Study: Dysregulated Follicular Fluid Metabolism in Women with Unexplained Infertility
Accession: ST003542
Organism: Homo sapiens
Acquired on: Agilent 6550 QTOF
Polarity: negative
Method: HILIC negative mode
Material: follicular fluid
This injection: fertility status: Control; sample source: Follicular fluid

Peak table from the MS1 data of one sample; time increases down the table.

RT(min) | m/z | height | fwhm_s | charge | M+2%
20.95 | 236.1002 | 9.2e2 | 13 | - | -
20.95 | 456.9911 | 8.8e2 | 12 | - | -
21.01 | 206.9853 | 1.7e3 | 26 | - | -
21.01 | 939.0218 | 1.4e3 | 110 | - | -
21.01 | 893.0162 | 1.3e3 | 154 | - | -
21.01 | 995.0227 | 1.3e3 | 98 | 1 | 97
21.01 | 945.0150 | 1.3e3 | 76 | - | -
21.01 | 829.0120 | 1.3e3 | 89 | - | -
21.01 | 977.0223 | 1.3e3 | 92 | 1 | -
21.01 | 897.0116 | 1.3e3 | 44 | 1 | 99
21.01 | 957.0220 | 1.2e3 | 106 | - | -
21.01 | 761.0024 | 1.2e3 | 118 | - | -
21.01 | 787.0038 | 1.2e3 | 68 | - | -
21.01 | 919.0194 | 1.2e3 | 155 | - | -
21.01 | 739.0025 | 1.1e3 | 129 | - | -
21.01 | 558.1943 | 1.0e3 | 220 | - | -
21.01 | 506.9964 | 9.1e2 | 29 | - | -
21.01 | 944.0207 | 8.4e2 | 24 | - | -
21.01 | 982.0288 | 8.1e2 | 37 | - | -
21.01 | 858.0159 | 7.6e2 | 12 | - | -
21.05 | 235.0966 | 1.6e3 | 17 | - | -
21.05 | 218.9836 | 1.5e3 | 17 | - | -
21.05 | 985.0205 | 1.4e3 | 57 | - | -
21.05 | 881.0122 | 1.4e3 | 71 | - | -
21.05 | 969.0236 | 1.4e3 | 92 | - | -
21.05 | 975.0254 | 1.4e3 | 103 | - | -
21.05 | 993.0260 | 1.3e3 | 128 | - | -
21.05 | 901.0128 | 1.3e3 | 76 | - | -
21.05 | 951.0163 | 1.3e3 | 60 | 1 | 95
21.05 | 833.0119 | 1.2e3 | 97 | - | -
21.05 | 913.0137 | 1.2e3 | 80 | - | -
21.05 | 929.0176 | 1.2e3 | 34 | - | -
21.05 | 877.0153 | 1.2e3 | 69 | - | -
21.05 | 839.0141 | 1.1e3 | 76 | - | -
21.05 | 759.0113 | 1.1e3 | 13 | - | -
21.05 | 847.0115 | 1.1e3 | 64 | - | -
21.05 | 974.0257 | 1.1e3 | 12 | - | -
21.05 | 805.0105 | 1.1e3 | 70 | - | -
21.05 | 743.0091 | 9.7e2 | 67 | - | -
21.05 | 460.9980 | 9.0e2 | 12 | - | -
21.05 | 822.0173 | 8.7e2 | 23 | - | -
21.05 | 488.9918 | 8.6e2 | 16 | - | -
21.05 | 587.0015 | 8.4e2 | 13 | - | -
21.05 | 936.0226 | 8.0e2 | 16 | - | -
21.06 | 959.0231 | 1.6e3 | 107 | - | -
21.06 | 221.0806 | 1.5e3 | 14 | - | -
21.06 | 983.0222 | 1.4e3 | 77 | - | -
21.06 | 999.0268 | 1.4e3 | 76 | - | -
21.06 | 895.0140 | 1.2e3 | 76 | - | -
21.06 | 398.9898 | 1.1e3 | 30 | - | -
21.06 | 327.0132 | 1.0e3 | 21 | - | -
21.06 | 619.0055 | 1.0e3 | 19 | - | -
21.06 | 477.3191 | 9.6e2 | 13 | - | -
21.06 | 647.0017 | 9.2e2 | 21 | - | -
21.06 | 992.0227 | 8.9e2 | 26 | - | -
21.12 | 700.8993 | 1.3e3 | 15 | - | -
21.20 | 794.9427 | 1.1e3 | 14 | - | -
21.20 | 534.9146 | 1.1e3 | 11 | - | -
21.20 | 399.1098 | 1.1e3 | 7 | - | -
21.21 | 385.1279 | 1.5e3 | 26 | - | -
21.23 | 200.9505 | 6.9e2 | 8 | - | -
21.25 | 630.9554 | 1.1e3 | 11 | - | -
21.25 | 694.9538 | 9.7e2 | 11 | - | -
21.25 | 479.2754 | 6.8e2 | 11 | - | -
21.30 | 366.9353 | 1.4e3 | 16 | - | -
21.30 | 580.9645 | 1.2e3 | 8 | - | -
21.30 | 119.0144 | 8.9e2 | 14 | - | -
21.35 | 262.9850 | 1.4e3 | 12 | - | -
21.35 | 507.3797 | 1.2e3 | 27 | - | -
21.35 | 815.0175 | 1.0e3 | 29 | - | -
21.35 | 542.1973 | 9.7e2 | 24 | - | -
21.39 | 254.9839 | 1.2e3 | 45 | - | -
21.39 | 368.9854 | 1.0e3 | 31 | - | -
21.39 | 781.0141 | 9.5e2 | 87 | - | -
21.39 | 584.9998 | 9.0e2 | 38 | - | -
21.39 | 570.9992 | 8.2e2 | 13 | - | -
21.39 | 466.9929 | 7.4e2 | 13 | - | -
21.41 | 557.3283 | 1.7e3 | 6 | - | -
21.41 | 451.3175 | 1.2e3 | 24 | - | -
21.41 | 811.0144 | 1.2e3 | 69 | - | -
21.41 | 961.0225 | 1.2e3 | 52 | - | -
21.41 | 845.0053 | 1.1e3 | 13 | - | -
21.41 | 881.0189 | 1.1e3 | 96 | - | -
21.41 | 945.0268 | 1.0e3 | 68 | - | -
21.41 | 350.9865 | 1.0e3 | 79 | - | -
21.41 | 428.1213 | 1.0e3 | 22 | - | -
21.41 | 783.0142 | 1.0e3 | 35 | - | -
21.41 | 791.0062 | 9.7e2 | 21 | - | -
21.41 | 677.0008 | 9.5e2 | 17 | - | -
21.41 | 807.0185 | 9.4e2 | 16 | - | -
21.41 | 609.0074 | 9.1e2 | 27 | - | -
21.41 | 543.0013 | 8.9e2 | 89 | - | -
21.41 | 573.2413 | 8.7e2 | 25 | - | -
21.41 | 630.9972 | 8.4e2 | 63 | - | -
21.41 | 594.9918 | 8.0e2 | 35 | - | -
21.41 | 551.0028 | 7.7e2 | 24 | - | -
21.41 | 964.0318 | 7.5e2 | 24 | - | -
21.43 | 228.9879 | 1.5e3 | 62 | - | -
21.43 | 244.9846 | 1.4e3 | 20 | - | -
21.43 | 897.0230 | 1.1e3 | 64 | - | -
